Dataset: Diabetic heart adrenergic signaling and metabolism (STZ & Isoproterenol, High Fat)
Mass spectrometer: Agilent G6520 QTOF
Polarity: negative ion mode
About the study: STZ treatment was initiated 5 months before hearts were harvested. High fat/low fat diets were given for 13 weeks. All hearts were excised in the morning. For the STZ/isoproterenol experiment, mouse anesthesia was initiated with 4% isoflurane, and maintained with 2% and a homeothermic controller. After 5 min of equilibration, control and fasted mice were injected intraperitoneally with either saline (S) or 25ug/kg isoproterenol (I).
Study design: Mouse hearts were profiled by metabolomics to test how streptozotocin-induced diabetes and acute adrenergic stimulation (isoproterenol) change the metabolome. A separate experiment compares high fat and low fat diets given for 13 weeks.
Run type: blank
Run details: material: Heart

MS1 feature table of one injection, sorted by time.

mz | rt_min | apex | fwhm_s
302.928 | 12.13 | 1.8e3 | 21
538.764 | 12.13 | 1.7e3 | 25
155.038 | 12.16 | 3.8e3 | 11
472.790 | 12.16 | 1.9e3 | 15
320.822 | 12.18 | 3.3e3 | 77
444.753 | 12.21 | 1.4e3 | 31
548.720 | 12.23 | 1.7e3 | 34
392.762 | 12.24 | 1.4e3 | 14
172.946 | 12.26 | 2.2e3 | 28
326.074 | 12.27 | 4.2e3 | 12
360.818 | 12.27 | 1.7e3 | 14
498.722 | 12.29 | 1.6e3 | 28
304.851 | 12.31 | 2.1e3 | 11
360.821 | 12.31 | 1.8e3 | 15
546.725 | 12.31 | 1.6e3 | 47
604.795 | 12.31 | 1.4e3 | 24
458.730 | 12.32 | 2.4e3 | 16
149.037 | 12.32 | 1.8e3 | 15
254.858 | 12.32 | 1.4e3 | 8
553.754 | 12.34 | 3.0e3 | 14
180.934 | 12.34 | 2.8e3 | 13
264.858 | 12.34 | 2.8e3 | 49
432.798 | 12.36 | 3.7e3 | 76
376.211 | 12.36 | 2.8e3 | 12
442.758 | 12.36 | 2.4e3 | 72
172.941 | 12.36 | 2.0e3 | 15
334.879 | 12.36 | 1.3e3 | 22
424.793 | 12.39 | 2.6e3 | 53
342.863 | 12.39 | 2.2e3 | 25
386.796 | 12.39 | 1.8e3 | 37
538.750 | 12.39 | 1.7e3 | 15
328.835 | 12.39 | 1.6e3 | 18
506.733 | 12.41 | 2.4e3 | 74
490.755 | 12.41 | 1.9e3 | 24
554.739 | 12.41 | 1.9e3 | 26
488.763 | 12.41 | 1.7e3 | 55
472.787 | 12.41 | 1.5e3 | 28
384.797 | 12.44 | 4.0e3 | 78
564.703 | 12.44 | 1.7e3 | 14
328.839 | 12.44 | 1.7e3 | 19
400.840 | 12.44 | 1.7e3 | 8
402.776 | 12.44 | 1.6e3 | 9
196.893 | 12.46 | 2.4e3 | 59
376.796 | 12.46 | 1.6e3 | 26
456.732 | 12.47 | 1.9e3 | 16
392.756 | 12.47 | 1.5e3 | 23
498.729 | 12.47 | 1.4e3 | 47
222.878 | 12.49 | 3.2e3 | 11
338.791 | 12.49 | 1.7e3 | 65
238.880 | 12.49 | 1.5e3 | 9
580.666 | 12.51 | 1.6e3 | 24
604.295 | 12.52 | 2.1e3 | 46
214.928 | 12.52 | 1.6e3 | 100
394.756 | 12.52 | 1.4e3 | 32
366.829 | 12.54 | 3.8e3 | 77
448.773 | 12.56 | 4.0e3 | 76
441.116 | 12.56 | 2.2e3 | 145
214.860 | 12.56 | 1.8e3 | 103
488.760 | 12.56 | 1.6e3 | 13
776.542 | 12.56 | 1.4e3 | 4
440.765 | 12.57 | 2.6e3 | 81
456.736 | 12.57 | 2.2e3 | 12
538.680 | 12.57 | 1.3e3 | 8
227.090 | 12.59 | 2.0e3 | 25
294.606 | 12.59 | 2.0e3 | 14
562.697 | 12.59 | 1.6e3 | 77
205.043 | 12.59 | 1.5e3 | 7
350.196 | 12.59 | 1.5e3 | 13
628.668 | 12.59 | 1.3e3 | 44
219.020 | 12.61 | 2.3e3 | 33
562.703 | 12.61 | 1.5e3 | 10
318.829 | 12.62 | 3.8e3 | 41
167.071 | 12.62 | 2.7e3 | 24
203.047 | 12.64 | 4.2e3 | 23
180.939 | 12.64 | 3.1e3 | 12
207.059 | 12.64 | 2.1e3 | 199
580.669 | 12.66 | 1.5e3 | 37
201.053 | 12.66 | 1.5e3 | 25
267.024 | 12.66 | 1.3e3 | 27
185.081 | 12.67 | 2.0e3 | 22
243.063 | 12.67 | 1.6e3 | 25
280.832 | 12.69 | 3.0e3 | 105
264.858 | 12.69 | 2.0e3 | 38
181.001 | 12.71 | 1.4e3 | 9
386.790 | 12.71 | 1.3e3 | 15
570.707 | 12.74 | 1.5e3 | 42
180.941 | 12.79 | 2.9e3 | 144
189.031 | 12.79 | 2.1e3 | 34
262.941 | 12.79 | 2.0e3 | 45
246.890 | 12.79 | 1.9e3 | 13
198.890 | 12.79 | 1.4e3 | 7
458.731 | 12.81 | 2.4e3 | 46
382.803 | 12.82 | 3.5e3 | 80
296.808 | 12.82 | 2.5e3 | 18
466.748 | 12.84 | 1.3e3 | 9
336.795 | 12.86 | 3.3e3 | 91
418.749 | 12.86 | 1.5e3 | 20
150.048 | 12.87 | 2.5e3 | 17
278.910 | 12.87 | 1.9e3 | 70
205.000 | 12.87 | 1.6e3 | 20
